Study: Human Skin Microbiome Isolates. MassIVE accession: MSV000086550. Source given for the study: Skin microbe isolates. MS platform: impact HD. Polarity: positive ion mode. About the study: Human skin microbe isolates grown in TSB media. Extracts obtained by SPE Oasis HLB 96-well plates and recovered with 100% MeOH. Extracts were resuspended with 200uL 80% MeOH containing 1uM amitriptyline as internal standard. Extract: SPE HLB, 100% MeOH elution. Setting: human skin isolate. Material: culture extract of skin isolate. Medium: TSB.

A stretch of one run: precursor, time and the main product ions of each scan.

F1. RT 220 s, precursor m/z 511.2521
moz <- c(335.1396, 284.0966, 283.0936, 268.0569, 267.0721, 256.0996, 255.0967, 252.1346, 229.1364, 228.1022, 227.0997, 130.0363, 70.0265)
rel <- c(6, 3, 16, 9, 4, 15, 75, 6, 8, 18, 100, 14, 4)

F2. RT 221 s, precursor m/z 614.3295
moz <- c(612.3187, 611.3154, 326.1968, 290.1185, 289.1166, 262.1227, 261.1192, 259.1032, 229.1369, 211.1243, 194.0351, 183.1267, 116.0398, 70.0266)
rel <- c(8, 13, 15, 8, 38, 16, 100, 31, 15, 37, 9, 44, 15, 8)

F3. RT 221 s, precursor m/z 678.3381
moz <- c(450.1817, 354.1287, 353.1261, 327.1992, 326.1962, 326.1324, 325.1298, 258.0465, 229.1364, 212.1274, 211.1243, 184.1301, 183.1268, 116.0399)
rel <- c(9, 11, 50, 5, 20, 21, 100, 20, 10, 6, 47, 6, 51, 9)

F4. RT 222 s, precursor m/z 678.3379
moz <- c(450.1834, 354.1290, 353.1262, 327.1994, 326.1961, 326.1330, 325.1298, 258.0466, 229.1368, 212.1275, 211.1244, 184.1300, 183.1267, 116.0397)
rel <- c(9, 11, 49, 5, 19, 20, 100, 20, 9, 6, 45, 6, 50, 9)

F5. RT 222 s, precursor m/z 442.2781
moz <- c(382.2808, 381.2781, 363.2664, 310.1060, 280.2237, 257.2258, 256.2227, 254.2433, 227.1662, 199.1234, 197.1078, 191.1252, 171.1254, 72.0424)
rel <- c(17, 66, 12, 9, 6, 19, 100, 10, 7, 6, 9, 9, 10, 9)

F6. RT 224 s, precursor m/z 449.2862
moz <- c(382.2808, 381.2781, 363.2675, 257.2264, 256.2224, 254.2428, 241.0655, 230.0956, 227.1661, 201.0659, 200.0822, 197.1070, 171.1252, 72.0419)
rel <- c(13, 48, 8, 18, 100, 7, 6, 6, 5, 6, 13, 8, 8, 6)

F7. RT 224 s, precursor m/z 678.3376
moz <- c(450.1825, 354.1290, 353.1259, 326.1962, 326.1323, 325.1299, 258.0464, 229.1367, 212.1277, 211.1243, 184.1305, 183.1267, 116.0396, 70.0266)
rel <- c(8, 11, 46, 18, 20, 100, 20, 15, 6, 45, 7, 52, 10, 6)

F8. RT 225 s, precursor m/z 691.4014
moz <- c(688.4052, 584.3268, 583.3231, 573.3387, 455.2595, 363.1939, 344.1711, 342.1707, 326.1960, 250.1024, 229.1366, 227.0846, 211.1246, 183.1267)
rel <- c(57, 31, 85, 49, 34, 77, 88, 34, 77, 67, 42, 47, 100, 53)

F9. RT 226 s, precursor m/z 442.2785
moz <- c(382.2806, 381.2774, 310.1085, 257.2250, 256.2230, 229.1364, 228.1412, 213.0470, 200.1443, 197.1072, 185.0481, 183.1266, 116.0390, 86.0613)
rel <- c(16, 55, 32, 22, 100, 27, 35, 15, 50, 16, 26, 15, 36, 19)

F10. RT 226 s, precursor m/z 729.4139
moz <- c(638.3495, 584.3285, 583.3230, 455.2599, 344.1711, 342.1697, 326.1966, 244.1124, 229.1372, 227.0848, 211.1240, 200.1187, 199.0872, 183.1267)
rel <- c(22, 25, 71, 26, 100, 26, 45, 23, 70, 51, 33, 30, 30, 26)

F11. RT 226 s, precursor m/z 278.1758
moz <- c(278.1756, 233.1145, 218.0898, 205.0805, 204.0722, 203.0650, 192.0697, 191.0637, 179.0622, 178.0547, 155.0599, 117.0391, 105.0374, 91.0195)
rel <- c(34, 77, 64, 55, 34, 30, 23, 100, 35, 29, 39, 61, 53, 47)

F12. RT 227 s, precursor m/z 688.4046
moz <- c(688.4041, 573.3376, 460.2496, 364.1969, 363.1935, 344.1713, 335.1973, 326.1959, 250.1025, 229.1367, 222.1050, 211.1247, 183.1270, 116.0401)
rel <- c(19, 27, 26, 16, 71, 14, 18, 47, 100, 30, 46, 81, 56, 16)

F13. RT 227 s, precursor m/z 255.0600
moz <- c(228.0667, 227.0629, 210.0540, 209.0509, 182.0555, 181.0535, 155.0399, 154.0398)
rel <- c(10, 85, 7, 55, 12, 100, 4, 22)

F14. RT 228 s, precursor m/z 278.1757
moz <- c(278.1762, 233.1144, 218.0896, 205.0804, 204.0726, 203.0651, 191.0640, 179.0620, 178.0544, 155.0601, 129.0411, 117.0391, 105.0374, 91.0195)
rel <- c(35, 70, 71, 54, 29, 31, 100, 34, 27, 42, 25, 68, 57, 43)

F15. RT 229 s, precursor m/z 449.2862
moz <- c(447.2829, 382.2824, 381.2779, 363.2660, 257.2261, 256.2227, 254.2426, 235.0899, 215.1193, 197.1067, 191.1256, 185.1429, 179.0946, 86.0607)
rel <- c(7, 19, 68, 12, 19, 100, 10, 29, 18, 7, 10, 8, 15, 15)

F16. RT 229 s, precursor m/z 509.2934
moz <- c(301.1181, 282.1385, 281.1353, 274.1243, 273.1201, 253.1363, 229.1364, 227.0965, 206.0371, 183.1263, 156.0758, 120.0507, 116.0401, 70.0266)
rel <- c(9, 19, 100, 8, 53, 7, 15, 8, 12, 16, 24, 8, 28, 57)

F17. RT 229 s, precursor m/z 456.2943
moz <- c(382.2800, 381.2782, 363.2645, 257.2258, 256.2225, 254.2438, 229.1367, 213.1402, 200.0820, 197.1075, 191.1254, 185.1423, 116.0400, 86.0606)
rel <- c(14, 47, 8, 18, 100, 7, 7, 7, 15, 7, 7, 9, 9, 9)

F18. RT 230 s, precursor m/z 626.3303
moz <- c(623.0327, 398.1749, 326.1958, 302.1201, 301.1169, 274.1234, 273.1202, 229.1369, 212.1274, 211.1244, 206.0359, 184.1303, 183.1268, 116.0398)
rel <- c(10, 14, 12, 11, 55, 18, 100, 8, 6, 39, 15, 6, 53, 10)

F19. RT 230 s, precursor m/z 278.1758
moz <- c(278.1758, 233.1145, 218.0897, 205.0804, 204.0726, 203.0650, 192.0695, 191.0637, 179.0624, 178.0547, 155.0597, 117.0391, 105.0374, 91.0195)
rel <- c(34, 74, 63, 50, 31, 28, 23, 100, 34, 27, 34, 62, 50, 41)

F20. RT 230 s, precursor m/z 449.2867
moz <- c(447.2725, 446.2576, 382.2776, 381.2776, 363.2682, 257.2259, 256.2230, 236.0929, 235.1260, 235.0901, 215.1196, 179.0947, 116.0395, 86.0608)
rel <- c(16, 14, 17, 75, 16, 16, 86, 20, 16, 100, 68, 51, 14, 19)

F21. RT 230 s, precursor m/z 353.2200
moz <- c(353.2191, 351.2043, 351.1701, 257.0433, 256.2237, 239.0272, 229.0415, 228.0582, 211.0323, 185.0495, 153.0754, 125.0441, 116.0408, 70.0264)
rel <- c(100, 49, 10, 12, 16, 8, 32, 15, 16, 16, 7, 8, 10, 16)

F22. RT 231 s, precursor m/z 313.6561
moz <- c(301.1174, 274.1236, 273.1202, 255.1087, 213.0456, 207.0372, 206.0361, 205.0521, 188.0226, 185.0491, 178.0383, 160.0263, 116.0400, 70.0269)
rel <- c(13, 16, 100, 4, 4, 4, 32, 4, 10, 9, 16, 3, 18, 8)

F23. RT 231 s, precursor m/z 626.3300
moz <- c(624.0333, 623.0312, 398.1734, 326.1960, 302.1194, 301.1169, 274.1228, 273.1202, 229.1362, 211.1242, 206.0359, 183.1268, 116.0398, 70.0263)
rel <- c(11, 46, 12, 13, 10, 53, 18, 100, 26, 42, 16, 58, 13, 10)

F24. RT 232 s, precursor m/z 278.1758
moz <- c(278.1754, 233.1145, 218.0902, 205.0801, 204.0725, 203.0648, 191.0640, 179.0615, 178.0545, 155.0595, 129.0413, 117.0391, 105.0370, 91.0195)
rel <- c(33, 74, 77, 61, 37, 38, 100, 35, 30, 50, 30, 70, 55, 50)

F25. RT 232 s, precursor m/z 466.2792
moz <- c(452.3564, 412.2776, 382.2804, 381.2778, 363.2682, 280.2245, 257.2253, 256.2225, 254.2431, 219.1292, 197.1084, 191.1241, 187.0492, 120.0509)
rel <- c(12, 8, 16, 67, 11, 7, 17, 100, 8, 9, 11, 8, 6, 47)

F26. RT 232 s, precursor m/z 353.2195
moz <- c(353.2208, 351.2030, 247.1005, 236.0944, 235.0901, 207.0903, 197.0894, 180.0977, 179.0949, 137.0786, 123.0248, 120.0501, 70.0270)
rel <- c(9, 12, 8, 12, 48, 4, 6, 10, 100, 5, 9, 4, 4)

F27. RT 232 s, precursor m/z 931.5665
moz <- c(931.5671, 583.3239, 360.1817, 344.1716, 326.1964, 256.2223, 245.0975, 244.1131, 230.0961, 229.1363, 227.0848, 215.1197, 211.1236, 183.1265)
rel <- c(100, 6, 8, 14, 11, 26, 10, 13, 7, 24, 5, 5, 8, 6)

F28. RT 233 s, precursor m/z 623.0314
moz <- c(623.0317, 558.0144, 541.0074, 540.0032, 477.9853, 475.9898, 455.9817, 415.9656, 413.9698, 393.9630, 331.9424, 326.1963, 273.1201, 229.1366)
rel <- c(88, 32, 10, 100, 39, 25, 19, 14, 17, 25, 11, 10, 11, 18)

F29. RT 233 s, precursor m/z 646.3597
moz <- c(643.2742, 361.1852, 360.1821, 287.1606, 264.1256, 263.1234, 260.1684, 259.1636, 229.1362, 195.0920, 183.1256, 160.0867, 116.0392, 70.0267)
rel <- c(13, 29, 100, 11, 12, 77, 7, 32, 22, 7, 10, 23, 10, 10)

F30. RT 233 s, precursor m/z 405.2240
moz <- c(370.2025, 342.2060, 324.1960, 293.1731, 244.1111, 243.1332, 239.1592, 229.1148, 227.0841, 223.1251, 211.1600, 147.0498, 130.0351, 70.0264)
rel <- c(39, 88, 68, 35, 95, 71, 40, 79, 55, 100, 45, 72, 70, 55)

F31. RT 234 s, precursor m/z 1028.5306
moz <- c(1028.5270, 646.3033, 627.3500, 499.2311, 403.1783, 402.1735, 384.2240, 383.2209, 374.1772, 344.1722, 326.1971, 286.1626, 245.1050, 229.1363)
rel <- c(19, 15, 22, 10, 12, 51, 20, 100, 12, 10, 12, 11, 11, 40)

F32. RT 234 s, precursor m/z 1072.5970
moz <- c(1070.5630, 1069.5583, 927.5046, 926.5021, 823.4230, 594.3141, 584.3251, 583.3236, 345.1751, 344.1716, 326.1956, 245.0961, 229.1370, 227.0850)
rel <- c(18, 21, 18, 37, 20, 12, 13, 35, 14, 100, 16, 18, 16, 16)

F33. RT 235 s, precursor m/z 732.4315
moz <- c(732.4313, 715.4069, 528.3363, 450.2113, 449.2094, 441.3009, 384.2771, 349.1409, 285.2112, 284.2085, 257.2150, 256.2113, 205.0770, 188.0485)
rel <- c(54, 10, 11, 12, 43, 13, 14, 14, 15, 78, 19, 100, 43, 21)

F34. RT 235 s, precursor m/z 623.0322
moz <- c(623.0316, 558.0149, 541.0076, 540.0043, 477.9844, 475.9899, 457.9788, 455.9831, 415.9662, 413.9704, 393.9635, 351.9496, 331.9430, 229.1364)
rel <- c(90, 32, 9, 100, 42, 21, 7, 17, 11, 13, 22, 8, 12, 10)

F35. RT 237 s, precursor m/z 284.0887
moz <- c(238.0799, 213.0461, 195.0342, 186.0517, 185.0486, 168.0389, 167.0361, 140.0217)
rel <- c(20, 18, 8, 9, 100, 10, 94, 9)

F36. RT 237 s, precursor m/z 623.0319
moz <- c(623.0317, 558.0150, 540.0042, 477.9846, 475.9897, 455.9819, 415.9661, 413.9713, 393.9619, 331.9442, 273.1202, 229.1376, 211.1249, 183.1270)
rel <- c(100, 31, 100, 38, 20, 19, 12, 14, 22, 11, 13, 10, 14, 14)

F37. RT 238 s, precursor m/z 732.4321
moz <- c(732.4315, 450.2115, 449.2082, 441.3021, 384.2767, 292.1152, 285.2121, 284.2083, 257.2148, 256.2113, 229.1374, 205.0769, 188.0487, 72.0425)
rel <- c(39, 11, 36, 14, 11, 13, 13, 67, 21, 100, 14, 45, 24, 11)

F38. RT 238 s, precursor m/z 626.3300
moz <- c(623.0322, 398.1743, 326.1961, 302.1194, 301.1169, 274.1226, 273.1200, 229.1368, 211.1241, 206.0359, 188.0237, 184.1302, 183.1266, 116.0398)
rel <- c(22, 22, 17, 13, 64, 18, 100, 11, 57, 22, 15, 10, 80, 14)

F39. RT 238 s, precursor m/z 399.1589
moz <- c(325.1305, 267.1174, 266.1135, 258.0457, 248.1019, 214.0505, 213.0464, 195.0338, 186.0514, 185.0490, 167.0361)
rel <- c(6, 19, 100, 3, 14, 4, 21, 6, 5, 27, 13)

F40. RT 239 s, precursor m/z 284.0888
moz <- c(238.0801, 213.0456, 195.0331, 186.0511, 185.0487, 168.0393, 167.0360, 140.0221)
rel <- c(25, 20, 9, 10, 100, 9, 96, 8)

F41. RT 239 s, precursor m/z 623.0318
moz <- c(623.0309, 540.0040, 477.9847, 398.1748, 326.1955, 301.1169, 274.1232, 273.1200, 229.1364, 211.1242, 206.0360, 188.0235, 183.1267, 116.0398)
rel <- c(23, 26, 10, 20, 15, 63, 13, 100, 10, 56, 21, 15, 75, 15)

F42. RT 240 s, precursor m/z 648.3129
moz <- c(648.3122, 552.2613, 551.2565, 506.2496, 505.2506, 438.1683, 348.1794, 324.0862, 296.0896, 251.1191, 244.1121, 229.1360, 217.0991, 183.1258)
rel <- c(100, 8, 27, 3, 10, 8, 6, 14, 6, 3, 5, 6, 5, 3)

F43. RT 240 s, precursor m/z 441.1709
moz <- c(297.0913, 296.0897, 294.1108, 281.1338, 280.1296, 267.1164, 266.1133, 248.1013, 214.0502, 213.0459, 212.0620, 195.0339, 185.0487, 167.0362)
rel <- c(5, 17, 4, 8, 40, 21, 100, 9, 4, 29, 7, 9, 31, 15)

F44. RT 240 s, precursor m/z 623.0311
moz <- c(623.0320, 558.0152, 540.0040, 477.9846, 398.1747, 326.1958, 301.1170, 274.1233, 273.1201, 211.1243, 206.0358, 188.0233, 183.1267, 116.0399)
rel <- c(34, 11, 35, 14, 19, 16, 61, 12, 100, 54, 21, 16, 74, 15)

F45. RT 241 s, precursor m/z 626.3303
moz <- c(623.0328, 398.1745, 326.1960, 302.1194, 301.1166, 274.1229, 273.1199, 229.1365, 211.1241, 206.0358, 188.0237, 183.1268, 116.0399, 70.0264)
rel <- c(29, 16, 13, 13, 56, 18, 100, 11, 52, 22, 18, 75, 15, 10)

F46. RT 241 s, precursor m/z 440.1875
moz <- c(308.1263, 296.0900, 281.1334, 280.1300, 267.1167, 266.1136, 248.1017, 214.0495, 213.0458, 212.0621, 195.0341, 186.0520, 185.0487, 167.0359)
rel <- c(7, 10, 23, 100, 5, 36, 4, 4, 27, 4, 9, 4, 32, 11)

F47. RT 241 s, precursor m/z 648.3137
moz <- c(648.3131, 552.2592, 551.2579, 505.2478, 438.1688, 437.1797, 324.0859, 296.0890, 244.1125, 229.1362, 217.0991, 211.1255, 183.1254, 116.0400)
rel <- c(100, 7, 23, 12, 8, 6, 39, 19, 15, 18, 14, 7, 9, 8)

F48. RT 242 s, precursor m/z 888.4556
moz <- c(506.2289, 384.2248, 383.2207, 360.1831, 359.1497, 344.1706, 326.1954, 286.1623, 244.1137, 230.1396, 229.1372, 211.1244, 183.1271, 155.0559)
rel <- c(6, 24, 100, 9, 22, 9, 10, 19, 9, 9, 63, 6, 7, 9)

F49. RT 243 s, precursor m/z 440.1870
moz <- c(308.1263, 282.0747, 281.1332, 280.1302, 266.1131, 214.0493, 213.0461, 195.0342, 186.0506, 185.0488, 167.0355)
rel <- c(6, 3, 24, 100, 3, 4, 19, 7, 4, 28, 10)

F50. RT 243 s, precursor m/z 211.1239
moz <- c(211.1242, 194.0570, 193.0545, 192.0471, 185.0498, 183.1263, 170.0540, 169.0517, 168.0444, 167.0364, 154.0478, 138.0991, 98.0265, 70.0259)
rel <- c(15, 9, 78, 7, 6, 10, 11, 100, 5, 18, 12, 9, 6, 11)

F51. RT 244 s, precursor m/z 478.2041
moz <- c(478.2032, 476.2841, 336.1412, 335.1388, 268.0546, 267.0721, 259.1039, 231.1052, 212.1082, 120.0505, 116.0398, 106.0062, 105.0011, 70.0258)
rel <- c(50, 28, 17, 72, 22, 17, 10, 38, 19, 10, 17, 7, 100, 9)

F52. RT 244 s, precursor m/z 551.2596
moz <- c(309.1297, 308.1266, 292.0946, 281.1336, 280.1302, 264.0978, 244.1120, 213.0462, 185.0487, 147.0497)
rel <- c(7, 27, 6, 22, 100, 15, 10, 9, 7, 5)

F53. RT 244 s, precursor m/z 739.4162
moz <- c(439.2853, 407.2645, 406.2614, 399.1798, 398.1750, 302.1194, 301.1172, 274.1232, 273.1198, 230.1397, 229.1363, 211.1242, 183.1268, 70.0263)
rel <- c(9, 6, 24, 6, 30, 14, 72, 10, 67, 15, 100, 12, 22, 5)

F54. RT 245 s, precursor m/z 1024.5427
moz <- c(827.4334, 653.3760, 652.3708, 584.3262, 583.3235, 540.2868, 539.2855, 511.2890, 392.2107, 373.1636, 314.1748, 295.1522, 245.0967, 229.1357)
rel <- c(21, 29, 80, 23, 66, 39, 100, 38, 80, 27, 23, 85, 49, 24)

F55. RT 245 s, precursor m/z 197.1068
moz <- c(197.1066, 169.1088, 154.0472, 153.0387, 141.1099, 137.0434, 132.9286, 124.0825, 108.0353, 108.0204, 100.0414, 98.0259, 72.0435, 70.0268)
rel <- c(41, 27, 100, 8, 7, 8, 8, 39, 8, 7, 8, 46, 15, 32)

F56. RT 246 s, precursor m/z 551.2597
moz <- c(309.1299, 308.1269, 292.0947, 281.1333, 280.1301, 264.0976, 244.1124, 213.0461, 185.0487, 147.0497)
rel <- c(7, 29, 5, 23, 100, 11, 12, 9, 7, 6)

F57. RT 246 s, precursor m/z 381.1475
moz <- c(381.1476, 304.1067, 280.1302, 256.2109, 237.0939, 232.1089, 231.1068, 209.0970, 191.0845, 163.0364, 146.0079, 106.0050, 105.0011, 72.0419)
rel <- c(17, 10, 4, 7, 3, 3, 17, 13, 3, 4, 13, 7, 100, 4)

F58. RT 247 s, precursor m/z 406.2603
moz <- c(406.2598, 352.1392, 351.1312, 350.1228, 308.1154, 265.1179, 264.1171, 247.1126, 246.1048, 222.1025, 169.0502, 120.0502, 86.0604, 70.0275)
rel <- c(100, 2, 14, 1, 1, 3, 18, 1, 6, 4, 1, 3, 1, 1)

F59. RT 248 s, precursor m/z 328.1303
moz <- c(298.1175, 289.1106, 280.1056, 275.1133, 269.1105, 268.1054, 259.0996, 257.1010, 245.1006, 239.0972, 238.0922, 227.0878, 215.0874, 208.0784)
rel <- c(100, 15, 11, 21, 11, 82, 32, 19, 29, 13, 68, 11, 10, 12)

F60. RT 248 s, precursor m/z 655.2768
moz <- c(655.2767, 597.2648, 596.2624, 353.2216, 329.1502, 326.1948, 301.1528, 283.1294, 245.0991, 244.1119, 229.1366, 211.1239, 183.1270, 116.0401)
rel <- c(100, 2, 2, 2, 2, 1, 5, 1, 2, 4, 4, 3, 3, 3)
